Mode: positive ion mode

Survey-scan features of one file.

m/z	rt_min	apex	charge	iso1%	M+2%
745.579	16.93	5.6e1	-	-	-
421.349	16.93	4.4e1	-	-	-
758.583	16.93	4.1e1	-	-	-
579.544	16.94	1.1e2	-	-	-
670.572	16.94	1.0e2	-	-	-
527.416	16.94	1.0e2	-	-	-
545.459	16.94	8.4e1	-	-	-
599.488	16.94	7.9e1	-	-	-
577.388	16.94	6.7e1	-	-	-
394.325	16.94	6.1e1	-	-	-
709.592	16.94	5.9e1	-	-	-
433.348	16.94	5.0e1	-	-	-
673.625	16.94	4.7e1	-	-	-
352.299	16.94	4.5e1	-	-	-
662.626	16.95	1.1e2	-	-	-
659.511	16.95	1.1e2	-	-	-
603.530	16.95	1.0e2	-	-	-
447.351	16.95	8.5e1	-	-	-
553.536	16.95	8.4e1	-	-	-
532.469	16.95	8.3e1	-	-	-
544.457	16.95	7.8e1	-	-	-
436.374	16.95	6.3e1	-	-	-
533.360	16.95	5.3e1	-	-	-
811.442	16.95	5.2e1	-	-	-
796.662	16.95	3.7e1	-	-	-
584.595	16.95	3.6e1	-	-	-
491.410	16.95	9.4e1	-	-	-
392.290	16.95	8.8e1	-	-	-
462.390	16.95	6.8e1	-	-	-
832.616	16.95	4.8e1	-	-	-
470.446	16.95	4.7e1	-	-	-
368.310	16.95	4.2e1	-	-	-
570.583	16.95	3.6e1	-	-	-
455.384	16.96	1.0e2	-	-	-
393.306	16.96	9.4e1	-	-	-
701.568	16.96	7.8e1	-	-	-
443.335	16.96	7.5e1	-	-	-
515.405	16.96	7.1e1	-	-	-
102.094	16.96	5.6e1	-	-	-
403.295	16.96	5.5e1	-	-	-
609.494	16.96	5.0e1	-	-	-
215.131	16.96	3.5e1	-	-	-
504.428	16.97	8.3e1	-	-	-
760.198	16.97	8.2e1	-	-	-
718.692	16.97	5.3e1	-	-	-
749.504	16.97	4.2e1	-	-	-
527.428	16.98	9.0e1	-	-	-
597.496	16.98	7.3e1	-	-	-
704.198	17.00	1.2e2	-	-	-
523.479	17.00	1.0e2	-	-	-
682.591	17.00	9.9e1	-	-	-
467.417	17.00	8.8e1	-	-	-
716.217	17.00	5.4e1	-	-	-
616.564	17.01	1.2e2	-	-	-
625.529	17.01	8.1e1	-	-	-
406.322	17.01	5.6e1	-	-	-
650.622	17.01	1.2e2	-	-	-
627.511	17.01	9.1e1	-	-	-
250.178	17.01	7.4e1	-	-	-
422.361	17.01	6.9e1	-	-	-
758.587	17.01	5.3e1	-	-	-
266.171	17.01	4.4e1	-	-	-
445.311	17.02	1.2e2	-	-	-
619.576	17.02	1.2e2	-	-	-
503.415	17.02	1.1e2	-	-	-
616.465	17.02	1.1e2	-	-	-
690.653	17.02	1.1e2	-	-	-
466.408	17.02	1.0e2	-	-	-
509.465	17.02	1.0e2	-	-	-
533.467	17.02	1.0e2	-	-	-
419.323	17.02	7.4e1	-	-	-
397.334	17.02	6.9e1	-	-	-
435.360	17.02	6.8e1	-	-	-
322.307	17.02	6.7e1	-	-	-
745.572	17.02	6.5e1	-	-	-
768.654	17.02	5.8e1	-	-	-
804.602	17.02	5.5e1	-	-	-
384.342	17.02	5.4e1	-	-	-
480.424	17.03	1.2e2	-	-	-
626.539	17.03	1.2e2	-	-	-
568.468	17.03	1.2e2	-	-	-
678.656	17.03	1.2e2	-	-	-
613.503	17.03	1.2e2	-	-	-
728.595	17.03	1.2e2	-	-	-
505.424	17.03	1.1e2	-	-	-
461.366	17.03	1.0e2	-	-	-
703.536	17.03	1.0e2	-	-	-
477.402	17.03	9.6e1	-	-	-
655.545	17.03	9.1e1	-	-	-
516.431	17.03	9.0e1	-	-	-
429.311	17.03	8.3e1	-	-	-
790.580	17.03	8.2e1	-	-	-
727.615	17.03	6.9e1	-	-	-
724.594	17.03	6.6e1	-	-	-
689.661	17.03	4.5e1	-	-	-
559.464	17.04	1.2e2	-	-	-
577.522	17.04	1.2e2	-	-	-
558.472	17.04	1.2e2	-	-	-
491.413	17.04	1.1e2	-	-	-
699.579	17.04	1.1e2	-	-	-
664.647	17.04	1.1e2	-	-	-
504.435	17.04	1.1e2	-	-	-
467.412	17.04	1.1e2	-	-	-
478.425	17.04	1.1e2	-	-	-
492.429	17.04	1.0e2	-	-	-
569.455	17.04	9.4e1	-	-	-
589.535	17.04	9.2e1	-	-	-
561.497	17.04	8.9e1	-	-	-
669.554	17.04	8.6e1	-	-	-
425.368	17.04	6.8e1	-	-	-
788.590	17.04	6.8e1	-	-	-
471.362	17.04	6.5e1	-	-	-
182.193	17.04	3.9e1	-	-	-
554.548	17.05	1.3e2	-	-	-
690.636	17.05	1.2e2	-	-	-
518.450	17.05	1.2e2	-	-	-
643.539	17.05	1.1e2	-	-	-
547.475	17.05	1.1e2	-	-	-
393.310	17.05	1.0e2	-	-	-
380.322	17.05	9.1e1	-	-	-
744.571	17.05	7.6e1	-	-	-
749.531	17.05	5.3e1	-	-	-
635.422	17.05	4.7e1	-	-	-
716.678	17.05	4.7e1	-	-	-
679.432	17.05	3.6e1	-	-	-
760.204	17.06	1.2e2	-	-	-
671.558	17.06	1.0e2	-	-	-
464.405	17.06	1.0e2	-	-	-
530.435	17.06	9.8e1	-	-	-
526.527	17.06	9.8e1	-	-	-
512.500	17.06	9.0e1	-	-	-
597.493	17.06	9.0e1	-	-	-
488.383	17.06	8.9e1	-	-	-
395.330	17.06	8.3e1	-	-	-
411.349	17.06	7.8e1	-	-	-
567.555	17.06	7.7e1	-	-	-
403.297	17.06	7.1e1	-	-	-
704.679	17.06	7.0e1	-	-	-
688.514	17.06	6.9e1	-	-	-
704.527	17.06	6.7e1	-	-	-
705.642	17.06	6.4e1	-	-	-
755.612	17.06	4.3e1	-	-	-
195.126	17.06	3.8e1	-	-	-
650.635	17.06	1.1e2	-	-	-
746.556	17.06	1.1e2	-	-	-
495.444	17.06	1.1e2	-	-	-
685.567	17.06	1.0e2	-	-	-
509.460	17.06	1.0e2	-	-	-
381.319	17.06	7.1e1	-	-	-
457.339	17.06	6.2e1	-	-	-
383.329	17.06	6.0e1	-	-	-
734.603	17.06	4.0e1	-	-	-
568.567	17.07	1.2e2	1	47	-
676.637	17.07	1.1e2	-	-	-
660.620	17.07	1.1e2	-	-	-
462.388	17.07	7.1e1	-	-	-
383.324	17.07	6.4e1	-	-	-
707.485	17.07	5.1e1	-	-	-
413.273	17.07	4.9e1	-	-	-
426.388	17.07	4.9e1	-	-	-
424.360	17.08	1.3e2	-	-	-
616.565	17.08	1.2e2	-	-	-
539.512	17.08	1.2e2	-	-	-
451.389	17.08	1.1e2	-	-	-
447.350	17.08	8.8e1	-	-	-
567.460	17.08	8.6e1	-	-	-
490.419	17.08	8.3e1	-	-	-
217.105	17.08	7.9e1	-	-	-
486.384	17.08	6.9e1	-	-	-
663.454	17.08	6.8e1	-	-	-
761.206	17.08	6.4e1	-	-	-
291.252	17.08	5.9e1	-	-	-
716.536	17.08	5.7e1	-	-	-
772.216	17.08	5.6e1	-	-	-
753.608	17.08	3.9e1	-	-	-
762.198	17.08	3.8e1	-	-	-
487.371	17.09	1.3e2	-	-	-
521.465	17.09	1.2e2	-	-	-
599.500	17.09	1.2e2	-	-	-
647.587	17.09	1.2e2	-	-	-
473.363	17.09	1.1e2	-	-	-
551.522	17.09	1.1e2	-	-	-
609.593	17.09	1.1e2	-	-	-
626.532	17.09	1.1e2	-	-	-
499.393	17.09	1.0e2	-	-	-
435.364	17.09	7.2e1	-	-	-
619.439	17.09	6.4e1	-	-	-
898.747	17.09	4.8e1	-	-	-
541.538	17.09	4.5e1	-	-	-
718.704	17.09	4.5e1	-	-	-
369.318	17.09	4.1e1	-	-	-
103.959	17.09	3.3e1	-	-	-
273.167	17.10	1.2e2	-	-	-
547.482	17.10	1.1e2	-	-	-
459.342	17.10	1.0e2	-	-	-
461.373	17.10	1.0e2	-	-	-
498.497	17.10	6.9e1	-	-	-
457.353	17.10	6.5e1	-	-	-
434.360	17.10	4.1e1	-	-	-
569.467	17.11	1.2e2	-	-	-
